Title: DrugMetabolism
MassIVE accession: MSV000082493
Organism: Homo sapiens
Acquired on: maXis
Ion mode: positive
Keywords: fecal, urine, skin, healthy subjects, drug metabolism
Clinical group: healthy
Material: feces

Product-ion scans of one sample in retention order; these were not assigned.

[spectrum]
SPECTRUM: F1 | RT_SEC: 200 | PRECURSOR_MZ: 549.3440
mz|height
126.0872|40
180.1001|53
224.2179|28
261.1060|34
293.1818|27
299.1746|185
300.1859|214
337.1053|89
344.1890|27
424.1610|40
424.2664|82
425.2694|95
426.2710|50
428.2031|27
479.7400|28
511.1695|32
527.2294|39
546.3244|70
546.8214|36
546.9447|28
547.3547|109
549.3451|999

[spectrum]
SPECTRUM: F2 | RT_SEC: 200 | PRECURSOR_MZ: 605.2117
mz|height
168.1013|224
180.0967|444
180.1182|142
192.1121|84
224.1092|125
261.1115|113
267.0343|107
292.1728|235
301.1666|113
315.0491|337
323.1343|84
365.1354|709
366.1356|261
446.2421|87
456.2094|145
480.1345|999
481.1265|212
484.2763|110
498.7536|90
588.3419|87
602.3317|157
603.2626|102

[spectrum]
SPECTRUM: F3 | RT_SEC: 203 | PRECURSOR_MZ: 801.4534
mz|height
148.1076|86
180.1015|377
209.1296|196
291.1672|76
303.1692|999
304.1744|129
374.2095|300
387.2105|171
388.2175|148
499.2948|596
500.2972|133
511.2914|913
512.2932|498
513.3070|156
552.2663|71
561.1509|75
593.3349|90
595.3452|88
676.3660|207
704.2820|75
799.4333|86
801.4535|500

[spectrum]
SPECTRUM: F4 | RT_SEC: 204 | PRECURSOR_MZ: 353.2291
mz|height
159.1173|32
161.0022|35
161.0883|37
166.0567|51
207.1352|35
215.0242|32
220.1483|32
231.2045|38
233.1291|51
235.0954|40
245.1482|122
247.1709|56
255.0730|32
287.1978|35
289.1856|30
299.2164|38
310.0595|42
332.0611|43
335.2631|35
336.1033|48
351.1665|51
353.2307|999

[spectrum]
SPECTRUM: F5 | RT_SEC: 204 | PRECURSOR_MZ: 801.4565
mz|height
148.1055|76
165.1360|124
180.1027|268
209.1284|262
210.1299|84
291.1715|89
303.1721|886
304.1770|132
305.1856|201
374.2126|143
387.2137|187
388.2273|64
499.2948|468
500.2982|183
501.3037|347
511.2949|999
512.2939|362
513.3066|466
514.3109|217
676.3656|98
678.3769|61
801.4591|143

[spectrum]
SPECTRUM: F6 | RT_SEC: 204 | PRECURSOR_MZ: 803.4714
mz|height
148.1070|91
180.0986|234
181.1033|48
209.1282|160
303.1690|533
304.1749|135
305.1865|153
374.2078|73
387.2142|138
388.2230|60
499.2906|706
500.2970|121
501.3085|355
502.3058|103
511.2918|999
512.2932|243
513.3041|510
514.3088|105
595.3486|93
596.3527|51
678.3857|53
803.4714|308

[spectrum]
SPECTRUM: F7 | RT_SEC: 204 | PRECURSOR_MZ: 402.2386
mz|height
148.1087|182
150.0891|45
166.0835|282
168.0977|203
180.0996|999
181.1036|52
209.1277|214
276.1417|46
291.1670|84
293.1866|196
294.1845|51
303.1697|392
304.1733|93
305.1870|77
339.6980|112
340.1996|57
343.2058|58
374.2084|106
386.2040|72
387.2137|334
388.2195|181

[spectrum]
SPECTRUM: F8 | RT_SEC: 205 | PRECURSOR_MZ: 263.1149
mz|height
261.1083|999
263.1162|411

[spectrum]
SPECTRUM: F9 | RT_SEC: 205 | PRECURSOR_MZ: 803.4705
mz|height
180.0995|411
181.1023|87
209.1299|107
291.1689|74
303.1699|351
304.1726|161
305.1862|194
374.2085|89
387.2114|243
390.2377|66
499.2909|557
500.2979|192
501.3060|290
511.2929|999
512.2996|335
513.3053|815
514.3117|299
515.3143|70
595.3482|181
795.3948|72
801.4509|73
803.4671|540

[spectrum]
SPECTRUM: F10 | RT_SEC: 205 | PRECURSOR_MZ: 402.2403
mz|height
124.0717|51
148.1095|146
166.0871|278
168.0998|199
180.1001|999
181.1031|79
192.1027|91
209.1267|148
291.1675|55
293.1834|253
294.1920|49
303.1725|360
304.1750|63
305.1870|84
329.1778|64
339.6970|164
340.1971|52
374.2094|112
386.2121|70
387.2166|238
388.2198|134
388.2439|96

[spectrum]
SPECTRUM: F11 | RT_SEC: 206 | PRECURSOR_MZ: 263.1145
mz|height
261.1095|999
263.1148|229

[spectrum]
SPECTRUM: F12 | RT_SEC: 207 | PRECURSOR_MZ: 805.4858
mz|height
148.1060|61
180.1006|348
209.1284|189
303.1716|84
305.1855|341
306.1866|80
374.2135|44
388.2258|83
389.2338|66
501.3065|673
502.3100|199
513.3082|999
514.3077|407
515.3195|72
597.3672|44
598.3689|53
802.4366|64
803.4294|54
805.4911|302

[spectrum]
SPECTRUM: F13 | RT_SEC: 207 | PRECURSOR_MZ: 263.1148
mz|height
261.1087|999
263.1136|395

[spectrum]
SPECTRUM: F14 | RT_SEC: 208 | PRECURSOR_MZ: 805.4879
mz|height
180.0997|731
209.1276|186
265.1378|110
303.1701|104
305.2004|186
343.2016|147
389.2149|96
390.7010|96
468.2478|113
477.2636|99
501.3088|666
502.3141|268
513.3063|999
514.3135|579
515.3182|322
541.7844|90
593.3293|96
649.1935|102
656.8495|90
700.6542|96
801.9144|135
805.4860|299

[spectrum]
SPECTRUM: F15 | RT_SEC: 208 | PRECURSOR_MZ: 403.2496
mz|height
126.0887|185
148.1067|273
168.0993|381
177.1272|133
180.0993|999
181.1008|156
197.1310|176
209.1304|120
237.1616|114
243.1366|153
292.1866|172
293.1886|530
305.1855|153
325.2467|342
343.2581|117
353.2520|163
371.2594|277
382.0347|127
388.2249|452
389.2689|540
390.3870|117
401.2084|166

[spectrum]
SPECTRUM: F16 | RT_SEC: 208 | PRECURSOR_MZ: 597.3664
mz|height
180.0984|520
181.0997|141
196.0965|94
216.8684|99
287.1706|99
303.1781|173
305.1881|408
306.1926|107
345.1840|335
374.6528|97
383.1862|89
430.2696|659
431.2753|217
470.2647|405
471.2665|149
475.1210|84
480.3188|81
576.6423|86
584.3405|86
594.3283|89
595.3419|999
595.7977|97

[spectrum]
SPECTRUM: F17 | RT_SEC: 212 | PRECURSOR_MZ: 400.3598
mz|height
115.9531|15
293.1837|16
326.1486|14
340.1913|12
356.9953|11
378.1706|11
398.3418|229
400.3582|999

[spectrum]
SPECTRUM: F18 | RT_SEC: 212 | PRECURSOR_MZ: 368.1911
mz|height
79.0489|92
143.0029|77
167.1138|71
181.0981|96
185.9534|86
192.0558|96
201.1223|71
205.1208|77
229.1303|77
285.1388|71
305.2175|71
308.1620|108
309.1711|68
321.1515|92
322.1854|133
331.2257|77
349.1014|80
349.1516|74
360.2212|123
361.2348|92
366.1364|262
368.1890|999

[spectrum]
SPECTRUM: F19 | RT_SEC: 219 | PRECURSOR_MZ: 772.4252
mz|height
180.0996|353
237.1072|62
291.1685|88
302.1558|78
303.1715|646
304.1697|192
305.1802|60
355.0928|55
357.1802|404
358.1854|226
445.3017|88
469.2554|57
482.2654|999
483.2676|247
636.9849|71
647.3458|316
648.3455|59
649.3608|76
673.2390|59
722.5925|74
768.4298|55
769.4303|116

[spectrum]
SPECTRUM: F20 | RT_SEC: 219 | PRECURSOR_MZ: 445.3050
mz|height
145.0974|57
149.0106|53
149.0551|85
168.1014|57
180.0961|56
211.1346|50
219.1469|52
291.1885|65
303.1953|89
357.2712|48
383.2939|133
393.2808|85
401.3073|56
407.0490|60
411.2924|288
412.2937|73
425.3032|56
428.2840|76
429.2915|133
430.3004|53
443.2752|53
445.3047|999

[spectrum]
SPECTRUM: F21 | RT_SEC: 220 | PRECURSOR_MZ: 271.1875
mz|height
94.0698|59
111.0418|37
127.0673|44
179.0051|31
205.0968|60
223.0615|42
237.1442|35
261.1411|31
266.1633|70
271.1867|999

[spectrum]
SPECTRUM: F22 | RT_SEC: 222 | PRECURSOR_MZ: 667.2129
mz|height
124.0843|88
180.1001|61
183.1092|74
197.1052|59
213.1198|59
219.1096|57
237.1577|82
294.0491|59
335.2333|65
337.1077|739
338.1037|92
353.1019|999
354.1010|188
426.1832|61
441.2350|63
454.7502|63
489.6520|65
535.5696|70
589.2227|59
590.6474|74
664.3147|63
665.4493|68

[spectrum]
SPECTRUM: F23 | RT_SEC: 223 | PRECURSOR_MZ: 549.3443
mz|height
132.0795|60
180.1003|999
181.1051|158
255.1533|60
257.1637|615
258.1649|163
259.1713|41
303.1699|164
304.1750|69
305.1880|269
306.1897|72
339.1087|50
422.2496|72
547.3519|137
549.3443|148

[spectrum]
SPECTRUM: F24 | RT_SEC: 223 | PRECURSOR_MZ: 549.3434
mz|height
134.0941|82
180.0997|999
181.1036|104
245.1648|46
257.1634|691
258.1672|102
305.1846|460
306.1881|64
424.2607|48
549.3438|201

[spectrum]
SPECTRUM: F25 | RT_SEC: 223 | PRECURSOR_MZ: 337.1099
mz|height
97.0230|78
103.0157|117
110.0683|92
118.9388|85
161.0824|75
205.1216|75
205.1586|103
221.1541|75
222.0517|92
242.1395|75
265.1385|78
269.1647|103
277.2175|89
288.1882|121
299.2249|85
303.6778|128
305.1090|103
317.2094|89
318.1623|85
319.2227|117
335.1833|999
335.2255|156

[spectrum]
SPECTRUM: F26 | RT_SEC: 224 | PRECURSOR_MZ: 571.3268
mz|height
133.0846|38
144.0370|43
202.0816|123
203.0856|45
257.1577|47
261.1096|56
315.1619|130
316.1662|52
327.1609|115
331.1329|62
337.0969|57
342.1390|42
351.1606|41
365.1360|59
381.1891|47
435.2457|47
479.2610|42
500.9482|66
532.2336|43
547.1595|39
569.3027|186
571.3274|999

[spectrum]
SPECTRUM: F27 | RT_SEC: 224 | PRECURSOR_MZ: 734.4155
mz|height
151.0394|95
180.0727|101
180.0994|432
181.1053|128
213.1244|98
215.1687|95
249.1375|91
256.1299|98
275.1798|101
299.1504|98
305.1836|395
315.1703|165
376.2444|101
440.2155|111
442.2327|999
443.2296|223
542.2618|101
560.2189|108
587.2645|111
647.2785|105
677.3203|98
691.2935|98

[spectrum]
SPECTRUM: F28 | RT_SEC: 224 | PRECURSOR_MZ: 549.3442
mz|height
134.0937|108
180.0997|981
181.1024|157
257.1647|999
258.1672|162
305.1856|627
306.1891|72
337.1015|53
424.2611|40
547.3582|41
549.3437|326

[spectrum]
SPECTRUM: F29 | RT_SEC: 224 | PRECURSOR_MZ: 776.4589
mz|height
180.0992|517
181.1025|62
303.1716|59
305.1858|229
359.1957|120
484.2808|999
485.2834|309
486.2940|55
776.4515|67

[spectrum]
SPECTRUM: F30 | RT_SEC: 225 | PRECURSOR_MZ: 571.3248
mz|height
147.1148|93
180.1020|115
202.0745|173
261.0941|138
279.1186|93
281.1338|128
282.1141|96
337.1042|154
341.0615|106
349.2097|106
406.1594|112
478.0558|90
503.2308|109
510.2305|166
511.2326|102
532.3165|106
567.3229|93
569.2233|96
569.2867|355
569.3335|195
569.3887|115
571.3276|999

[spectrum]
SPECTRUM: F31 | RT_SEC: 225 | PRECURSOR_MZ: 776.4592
mz|height
180.0998|524
181.1030|75
303.1689|45
305.1844|234
359.1960|127
472.2829|45
484.2807|999
485.2829|341
486.2853|60
776.4521|51

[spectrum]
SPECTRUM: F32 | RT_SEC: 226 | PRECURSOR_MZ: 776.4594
mz|height
180.0995|464
181.1030|82
305.1888|184
306.1909|68
359.2003|136
360.1971|47
484.2817|999
485.2843|272
486.2937|83
776.4642|132

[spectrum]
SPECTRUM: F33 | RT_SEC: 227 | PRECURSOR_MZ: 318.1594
mz|height
126.0879|68
180.0994|999
181.1052|140
182.1069|49
206.0493|77
224.0586|176
242.0679|133

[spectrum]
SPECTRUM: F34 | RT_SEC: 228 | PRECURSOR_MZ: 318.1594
mz|height
180.1003|999
181.1051|157
206.0480|110
224.0555|138
242.0677|181
299.1620|52

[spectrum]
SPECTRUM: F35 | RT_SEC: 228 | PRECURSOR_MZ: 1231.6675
mz|height
331.1369|15
349.1414|40
367.1518|24
368.1527|12
385.1408|11
456.2157|42
457.2206|12
510.2278|103
511.2317|21
619.3459|25
633.3003|15
634.2900|10
635.3132|261
636.3124|71
637.3180|21
639.3115|16
641.3302|24
939.4761|12
1229.6455|66
1231.6682|999

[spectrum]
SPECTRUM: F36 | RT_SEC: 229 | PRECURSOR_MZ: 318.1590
mz|height
120.0748|106
123.1174|45
137.0628|49
163.1097|45
180.0994|999
181.1248|57
206.0481|72
209.0831|53
224.0563|103
225.0633|56
242.0762|56
248.1534|52
265.1585|42
266.0659|53
280.2319|42
305.1808|46

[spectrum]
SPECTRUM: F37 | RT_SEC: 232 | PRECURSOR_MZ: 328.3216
mz|height
122.0919|52
167.0916|32
171.1400|38
179.0612|34
179.1188|38
193.1101|42
207.0551|44
216.1886|40
227.0559|44
228.0704|40
250.0539|46
266.2116|40
269.1351|362
270.1361|88
273.1872|48
275.1930|34
275.9547|44
293.6813|88
311.2169|38
313.8574|60
326.2014|48
328.3214|999

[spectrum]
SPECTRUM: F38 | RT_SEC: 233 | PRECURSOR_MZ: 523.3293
mz|height
107.0896|88
136.0083|86
180.1030|631
182.1046|163
231.1460|999
232.1494|163
258.1920|108
277.1863|108
289.1458|91
305.1856|411
306.1877|106
316.0625|103
389.3358|80
395.1980|126
399.2401|106
485.3252|91
491.3282|83
505.2951|143
508.3615|86
521.2973|148
521.3361|131
523.3287|137

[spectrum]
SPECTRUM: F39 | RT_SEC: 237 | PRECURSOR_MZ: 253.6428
mz|height
160.1238|168
169.0670|238
176.0763|196
177.0772|126
193.0984|175
196.0871|203
197.0502|210
203.0600|119
205.1006|112
209.1959|147
210.8336|112
213.1392|224
215.1197|224
224.1221|999
224.1584|112
243.1336|245
244.1325|203
245.1348|210
247.0550|140
252.0813|126

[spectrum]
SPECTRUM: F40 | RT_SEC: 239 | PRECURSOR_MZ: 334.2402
mz|height
86.0895|41
123.0387|85
134.0653|60
149.0592|171
150.0610|126
166.0965|47
168.0056|54
224.2004|52
280.1361|72
286.0743|49
291.0507|34
294.1070|38
294.8936|32
297.0968|43
300.0921|54
305.1863|41
310.0861|38
311.8011|47
317.1700|52
319.2404|41
324.1900|43
334.2372|999

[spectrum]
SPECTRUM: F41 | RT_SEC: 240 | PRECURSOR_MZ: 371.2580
mz|height
145.0985|191
147.1139|142
149.0604|134
175.1423|79
197.1332|216
199.1446|153
221.1252|104
243.1710|104
261.1993|85
307.2375|101
307.9839|85
315.2330|85
319.6889|93
325.2477|658
326.2505|166
349.0004|166
353.2530|407
354.2473|106
355.2735|139
356.1081|104
362.2182|98
371.2626|999

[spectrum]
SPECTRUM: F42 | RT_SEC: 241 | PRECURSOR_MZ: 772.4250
mz|height
135.0755|62
165.0881|64
180.0983|126
301.1541|841
302.1543|243
305.1652|68
313.0974|62
359.1792|77
437.1933|294
438.1920|85
460.7280|96
480.2515|999
481.2507|207
484.2759|360
485.2950|194
498.2646|72
588.7688|70
589.7128|72
716.7372|66
724.1158|68
739.4470|64
772.4278|96

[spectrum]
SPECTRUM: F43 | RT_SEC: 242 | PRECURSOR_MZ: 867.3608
mz|height
174.0651|116
340.0750|83
367.1419|86
372.0132|86
437.1928|410
450.3382|86
452.2474|103
453.1684|351
498.1248|96
522.2112|96
529.1875|106
553.2506|93
577.0147|89
595.7104|93
601.2332|86
695.2721|109
719.9333|86
747.3068|122
748.3179|96
807.3425|126
808.3340|165
867.3634|999

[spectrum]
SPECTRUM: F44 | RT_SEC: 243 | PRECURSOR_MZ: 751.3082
mz|height
162.1005|85
261.2703|87
301.1549|72
338.1613|72
379.0121|91
397.2320|109
405.1704|94
407.3761|78
435.1943|97
437.1349|100
437.1921|999
438.2000|501
439.1650|94
439.2285|81
555.7374|103
590.3035|87
615.7012|97
650.2668|115
693.3867|75
727.9744|85
732.4742|87
749.3026|75

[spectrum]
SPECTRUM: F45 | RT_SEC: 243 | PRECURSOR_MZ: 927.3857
mz|height
180.1001|123
235.0901|92
335.0707|70
358.0234|67
393.1967|73
437.1920|249
438.1935|81
452.3250|73
493.2822|70
507.2388|160
517.3214|78
535.2927|73
540.5941|73
547.0529|90
566.3177|73
577.3190|70
694.2729|73
807.3417|123
867.3753|120
923.5256|81
923.8320|70
927.3843|999

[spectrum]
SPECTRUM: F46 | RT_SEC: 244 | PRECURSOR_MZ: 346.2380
mz|height
92.0513|99
107.0461|58
117.0640|110
164.0760|75
211.1740|58
225.1626|65
253.1215|65
260.1703|89
267.0269|62
272.1918|55
273.2101|75
287.1606|75
300.2104|62
309.1859|96
323.8484|110
325.6548|110
326.1177|103
330.2005|65
337.6552|75
342.2249|96
344.1582|68
346.2376|999

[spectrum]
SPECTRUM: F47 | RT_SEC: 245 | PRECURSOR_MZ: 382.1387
mz|height
107.0858|187
187.1515|154
200.0307|244
217.1158|170
223.1285|195
231.1618|170
233.2211|203
240.1109|187
259.0797|170
281.2238|211
287.1572|211
313.1046|195
317.0404|227
335.1593|154
357.1964|154
360.9901|211
362.6735|211
363.1921|357
369.1884|187
373.6571|227
379.0167|211
382.1362|999

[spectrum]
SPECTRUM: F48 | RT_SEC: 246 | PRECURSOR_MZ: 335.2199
mz|height
97.0940|24
120.0803|16
163.0905|31
195.0999|21
222.1155|20
229.0879|20
249.0596|16
282.9402|19
290.9168|24
291.2268|15
299.1188|20
301.0781|16
309.2018|22
314.1330|18
315.0367|25
318.2487|19
324.2836|19
324.6895|21
326.6889|17
332.9680|18
333.2031|77
335.2175|999

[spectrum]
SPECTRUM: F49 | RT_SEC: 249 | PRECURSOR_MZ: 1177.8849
mz|height
339.2729|54
357.2785|999
358.2824|285
375.2891|316
376.2906|84
393.2971|41
767.5806|60
783.5745|54
785.5911|984
786.5969|478
787.5980|97

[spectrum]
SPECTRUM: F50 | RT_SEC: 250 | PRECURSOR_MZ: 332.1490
mz|height
105.0295|80
149.0568|999
150.0609|101

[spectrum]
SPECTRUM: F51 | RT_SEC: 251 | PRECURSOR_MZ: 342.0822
mz|height
105.0286|770
149.0566|889
150.0595|142
238.9990|248
265.0161|152
267.0144|72
281.0313|183
283.0262|999
284.0314|123
285.0343|48
340.1144|191
340.2652|45
342.0803|207

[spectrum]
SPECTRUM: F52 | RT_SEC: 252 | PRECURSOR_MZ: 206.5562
mz|height
81.0282|57
105.0295|999
159.9729|81
160.9857|108
182.9653|48
194.9732|48
195.0599|165
197.0136|74
198.0133|79
199.0368|86
204.0536|127

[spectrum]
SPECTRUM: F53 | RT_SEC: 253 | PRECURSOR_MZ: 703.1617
mz|height
149.0530|86
197.0118|49
233.0770|77
249.0392|53
294.2076|47
337.0877|49
359.1918|49
371.0726|49
384.1434|42
389.0489|133
391.0396|74
391.1101|42
407.0550|999
408.0594|243
409.0536|392
410.0500|50
425.0618|50
499.0459|55
570.3931|44
667.3196|60
668.3311|55
703.1612|88

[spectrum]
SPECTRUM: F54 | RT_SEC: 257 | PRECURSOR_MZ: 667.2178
mz|height
156.0063|65
171.1033|90
221.1315|55
227.1653|61
307.2190|63
337.1054|999
338.1067|350
338.3961|90
339.1088|59
352.2672|65
353.0938|147
396.2867|88
396.7844|59
428.8040|78
435.1246|65
486.5901|61
510.3266|59
516.3253|76
630.1892|59
644.8708|67
664.4196|124
665.4092|162

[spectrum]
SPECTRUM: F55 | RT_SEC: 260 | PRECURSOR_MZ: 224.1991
mz|height
93.0635|121
136.1146|87
154.1180|90
156.0867|62
164.9197|66
170.9430|83
184.1224|114
200.9681|111
201.9725|55
210.9912|97
221.0922|90
222.0779|87
224.2002|999

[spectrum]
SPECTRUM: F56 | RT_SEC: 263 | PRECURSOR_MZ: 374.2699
mz|height
91.0469|51
123.0391|126
125.0471|39
147.0770|43
147.1177|42
151.0712|39
163.0747|74
211.2038|34
226.1194|57
244.1386|35
260.1463|45
267.0652|40
269.0671|37
278.1916|40
284.1140|37
292.9942|45
301.1747|130
301.3729|52
340.6626|46
372.1931|40
372.2616|45
374.2697|999

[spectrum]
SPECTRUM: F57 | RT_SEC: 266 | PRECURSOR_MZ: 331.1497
mz|height
116.0311|34
133.0633|58
135.0427|41
137.1341|32
141.1637|42
149.0550|125
177.1295|39
208.1185|52
247.1350|37
249.1424|42
271.1314|42
275.1258|34
281.1660|42
289.1564|36
294.2798|34
296.0807|45
309.2066|54
310.2079|37
312.2253|32
314.1957|47
329.3171|41
331.1514|999

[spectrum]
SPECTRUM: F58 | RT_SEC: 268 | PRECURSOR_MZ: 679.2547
mz|height
337.1049|999
338.1077|200
365.1359|522
366.1389|128
367.1471|45

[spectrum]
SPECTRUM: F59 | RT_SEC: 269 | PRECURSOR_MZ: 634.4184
mz|height
119.0468|115
136.0751|84
154.0867|215
187.1465|87
259.2347|115
293.1929|87
299.1703|100
365.1361|999
366.1390|206
399.1296|100
418.3326|87
424.3398|159
454.2797|134
454.3536|303
455.3655|128
465.2697|184
472.3509|137
546.2106|131
565.3675|91
616.4018|87
631.3979|122
631.4336|128

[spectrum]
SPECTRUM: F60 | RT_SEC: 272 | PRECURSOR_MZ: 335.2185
mz|height
117.0489|87
131.0822|76
150.0685|134
151.0654|73
207.0998|69
221.1087|58
229.8589|76
248.0224|80
250.8861|87
258.0678|127
274.2377|102
290.2939|69
302.2917|58
304.2185|91
306.1955|76
306.7996|73
312.0070|58
319.1360|80
319.1927|134
333.2469|65
335.2212|999

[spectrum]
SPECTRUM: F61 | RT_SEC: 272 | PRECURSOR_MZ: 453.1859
mz|height
95.0399|84
149.0579|90
193.1579|81
221.1479|113
229.1230|93
247.1731|122
261.1800|130
283.0254|81
291.2025|87
337.0994|139
338.1058|107
373.1569|98
382.7451|87
410.3497|127
436.3363|110
437.3337|93
451.1573|84
451.2292|104
451.2632|133
451.3105|96
451.3690|98
453.1884|999

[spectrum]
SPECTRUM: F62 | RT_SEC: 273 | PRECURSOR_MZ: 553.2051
mz|height
117.0882|18
182.9453|18
210.1148|20
226.1204|24
263.1378|22
292.2365|20
293.1366|27
333.0967|70
351.2273|19
361.1433|19
365.1352|44
388.3123|24
399.7527|22
431.1695|18
432.1703|23
509.3167|20
537.4156|19
550.3442|43
551.3249|185
551.5717|34
551.6500|152
553.2050|999

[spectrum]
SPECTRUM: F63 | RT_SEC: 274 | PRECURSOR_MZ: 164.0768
mz|height
105.0292|999
106.0324|89
164.0758|268
